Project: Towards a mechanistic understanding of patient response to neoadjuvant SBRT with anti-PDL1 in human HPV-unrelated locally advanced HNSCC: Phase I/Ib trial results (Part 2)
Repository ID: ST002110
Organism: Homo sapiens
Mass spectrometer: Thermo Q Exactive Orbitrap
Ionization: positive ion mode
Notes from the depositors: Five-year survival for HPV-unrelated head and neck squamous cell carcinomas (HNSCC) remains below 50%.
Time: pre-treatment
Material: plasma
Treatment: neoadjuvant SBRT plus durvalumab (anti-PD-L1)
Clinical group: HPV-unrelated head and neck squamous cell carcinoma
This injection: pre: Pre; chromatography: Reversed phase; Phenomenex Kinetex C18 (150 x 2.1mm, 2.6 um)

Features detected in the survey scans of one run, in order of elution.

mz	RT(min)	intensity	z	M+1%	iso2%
91.027	0.75	3.9e4	-	-	-
111.039	0.76	3.4e5	-	-	-
736.076	0.76	8.0e4	-	-	-
112.519	0.76	5.8e4	-	-	-
191.091	0.76	4.7e4	-	-	-
86.060	0.76	3.4e5	-	-	-
145.097	0.76	1.3e5	-	-	-
192.050	0.76	1.1e5	-	-	-
299.105	0.76	1.1e5	-	-	-
237.097	0.76	8.4e4	-	-	-
101.509	0.76	3.7e4	-	-	-
114.055	0.77	2.5e5	-	-	-
146.044	0.77	2.3e5	-	-	-
899.259	0.77	1.9e5	1	28	-
915.231	0.77	1.3e5	1	27	-
379.991	0.77	1.3e5	-	-	-
648.101	0.77	1.1e5	-	-	-
451.166	0.77	8.9e4	-	-	-
901.236	0.77	7.1e4	-	-	-
419.959	0.77	5.6e4	-	-	-
81.045	0.77	5.5e4	-	-	-
214.032	0.77	5.2e4	-	-	-
674.076	0.78	3.3e5	-	-	-
623.136	0.78	2.8e5	-	-	-
952.172	0.78	2.1e5	-	-	-
609.146	0.78	1.7e5	-	-	-
386.990	0.78	1.6e5	-	-	-
647.101	0.78	1.5e5	-	-	-
663.090	0.78	1.3e5	-	-	-
318.060	0.78	1.2e5	-	-	-
661.085	0.78	1.2e5	-	-	-
587.193	0.78	8.3e4	-	-	-
147.030	0.78	7.9e4	-	-	-
429.021	0.78	6.6e4	-	-	-
96.515	0.78	6.6e4	-	-	-
668.084	0.78	5.7e4	-	-	-
73.398	0.78	5.6e4	-	-	-
114.073	0.78	4.6e4	-	-	-
157.097	0.78	3.6e4	-	-	-
159.076	0.78	3.7e5	-	-	-
186.539	0.78	1.8e5	-	-	-
384.994	0.78	1.7e5	-	-	-
385.991	0.78	1.3e5	-	-	-
124.956	0.78	1.2e5	-	-	-
676.075	0.78	9.4e4	-	-	-
171.006	0.78	7.3e4	-	-	-
665.088	0.78	7.3e4	-	-	-
956.176	0.78	6.4e4	-	-	-
631.128	0.78	6.0e4	-	-	-
214.988	0.78	5.9e4	-	-	-
112.519	0.79	8.4e4	-	-	-
132.060	0.79	6.8e4	-	-	-
155.003	0.79	7.0e4	-	-	-
158.012	0.79	3.9e4	-	-	-
195.525	0.79	3.6e4	-	-	-
664.088	0.80	2.0e5	-	-	-
210.009	0.80	1.7e5	-	-	-
339.037	0.80	1.5e5	-	-	-
142.991	0.80	1.4e5	-	-	-
343.016	0.80	9.5e4	-	-	-
124.037	0.80	8.7e4	-	-	-
675.078	0.80	8.0e4	-	-	-
183.010	0.80	8.0e4	-	-	-
150.027	0.80	7.8e4	-	-	-
205.086	0.80	7.7e4	-	-	-
610.148	0.80	4.8e4	-	-	-
255.232	0.80	3.8e4	-	-	-
127.075	0.80	3.6e4	-	-	-
586.191	0.80	3.5e5	-	-	-
877.279	0.80	2.9e5	1	51	13
86.060	0.80	2.8e5	-	-	-
355.011	0.80	2.2e5	-	-	-
81.520	0.80	2.2e5	-	-	-
175.012	0.80	2.1e5	-	-	-
99.092	0.80	1.7e5	-	-	-
646.101	0.80	1.5e5	-	-	-
123.040	0.80	1.3e5	-	-	-
934.197	0.80	1.3e5	1	50	-
168.983	0.80	1.2e5	-	-	-
108.023	0.80	1.2e5	-	-	-
106.520	0.80	1.0e5	-	-	-
634.104	0.80	9.7e4	-	-	-
135.003	0.80	9.1e4	-	-	-
310.022	0.80	8.3e4	-	-	-
70.013	0.80	8.0e4	-	-	-
649.099	0.80	7.2e4	-	-	-
953.175	0.80	6.6e4	-	-	-
87.055	0.80	6.3e4	-	-	-
132.048	0.80	6.2e4	-	-	-
111.092	0.80	6.0e4	-	-	-
103.086	0.80	5.9e4	-	-	-
182.022	0.80	5.4e4	-	-	-
148.023	0.80	4.3e4	-	-	-
172.152	0.80	3.8e4	-	-	-
87.092	0.81	2.3e5	-	-	-
113.071	0.81	1.8e5	-	-	-
106.086	0.81	1.2e5	-	-	-
130.988	0.81	8.5e4	-	-	-
624.140	0.81	6.6e4	-	-	-
921.195	0.81	6.1e4	-	-	-
128.118	0.81	5.1e4	-	-	-
131.118	0.81	4.7e4	-	-	-
153.993	0.81	4.4e4	-	-	-
115.086	0.81	1.3e5	-	-	-
356.009	0.81	1.2e5	-	-	-
89.071	0.81	1.1e5	-	-	-
134.117	0.81	9.5e4	-	-	-
140.082	0.81	8.1e4	-	-	-
129.102	0.81	7.5e4	-	-	-
158.037	0.81	7.4e4	-	-	-
72.044	0.81	7.3e4	-	-	-
101.107	0.81	5.6e4	-	-	-
123.532	0.81	5.1e4	-	-	-
114.017	0.81	4.4e4	-	-	-
190.084	0.81	3.5e4	-	-	-
443.985	0.82	1.4e5	-	-	-
176.010	0.82	9.3e4	-	-	-
933.197	0.82	7.1e4	-	-	-
129.980	0.82	5.8e4	-	-	-
90.091	0.82	4.8e4	-	-	-
132.983	0.82	4.7e4	-	-	-
233.138	0.82	4.7e4	-	-	-
140.068	0.82	4.1e4	-	-	-
101.096	0.82	2.8e4	-	-	-
955.198	0.82	5.8e4	-	-	-
527.181	0.82	5.7e4	-	-	-
91.027	0.82	4.1e4	-	-	-
162.034	0.82	3.1e4	-	-	-
162.064	0.82	3.0e4	-	-	-
131.533	0.83	2.2e5	-	-	-
116.107	0.83	1.8e5	-	-	-
134.039	0.83	1.7e5	-	-	-
369.041	0.83	1.2e5	-	-	-
107.518	0.83	6.4e4	-	-	-
176.055	0.83	5.5e4	-	-	-
186.993	0.83	5.4e4	-	-	-
293.235	0.83	5.3e4	-	-	-
447.992	0.83	5.2e4	-	-	-
127.979	0.83	4.7e4	-	-	-
133.101	0.83	4.1e4	-	-	-
95.044	0.83	3.8e4	-	-	-
120.025	0.83	5.3e4	-	-	-
107.019	0.83	4.2e4	-	-	-
190.029	0.83	3.3e4	-	-	-
153.127	0.83	2.8e4	-	-	-
143.107	0.84	3.6e4	-	-	-
205.126	0.85	1.5e5	-	-	-
171.034	0.85	3.7e4	-	-	-
235.169	0.85	3.6e4	-	-	-
694.018	0.86	5.2e4	-	-	-
339.038	0.86	5.0e4	-	-	-
118.050	0.86	4.8e4	-	-	-
406.030	0.86	4.0e4	-	-	-
86.060	0.86	2.8e5	-	-	-
122.060	0.86	4.5e4	-	-	-
125.096	0.86	3.8e4	-	-	-
127.039	0.86	3.8e4	-	-	-
185.153	0.86	3.7e4	-	-	-
636.104	0.87	7.3e4	-	-	-
147.029	0.87	6.0e4	-	-	-
434.991	0.87	5.4e4	-	-	-
158.117	0.87	5.2e4	-	-	-
696.018	0.87	4.6e4	-	-	-
159.083	0.87	2.7e4	-	-	-
125.060	0.87	2.6e4	-	-	-
219.047	0.87	3.0e5	-	-	-
177.087	0.87	2.4e5	-	-	-
133.032	0.87	2.4e5	-	-	-
629.105	0.87	2.1e5	1	30	-
229.154	0.87	1.8e5	-	-	-
147.044	0.87	1.2e5	-	-	-
248.148	0.87	9.7e4	-	-	-
187.985	0.87	8.9e4	-	-	-
139.075	0.87	8.8e4	-	-	-
129.018	0.87	8.5e4	-	-	-
205.029	0.87	8.5e4	-	-	-
175.024	0.87	8.3e4	-	-	-
119.049	0.87	8.2e4	-	-	-
538.035	0.87	7.6e4	-	-	-
130.978	0.87	7.5e4	-	-	-
231.007	0.87	7.3e4	-	-	-
202.118	0.87	7.0e4	-	-	-
289.981	0.87	6.8e4	-	-	-
174.034	0.87	6.3e4	-	-	-
148.042	0.87	6.2e4	-	-	-
172.004	0.87	5.5e4	-	-	-
158.081	0.87	5.4e4	-	-	-
104.053	0.87	5.3e4	-	-	-
139.003	0.87	5.2e4	-	-	-
202.029	0.87	4.9e4	-	-	-
252.053	0.87	4.2e4	-	-	-
130.123	0.87	4.0e4	-	-	-
126.055	0.87	4.0e4	-	-	-
195.088	0.87	3.9e4	-	-	-
131.985	0.87	3.8e4	-	-	-
332.048	0.87	3.7e4	-	-	-
148.988	0.87	3.6e4	-	-	-
142.086	0.87	3.5e4	-	-	-
123.044	0.88	2.0e5	-	-	-
193.034	0.88	1.1e5	-	-	-
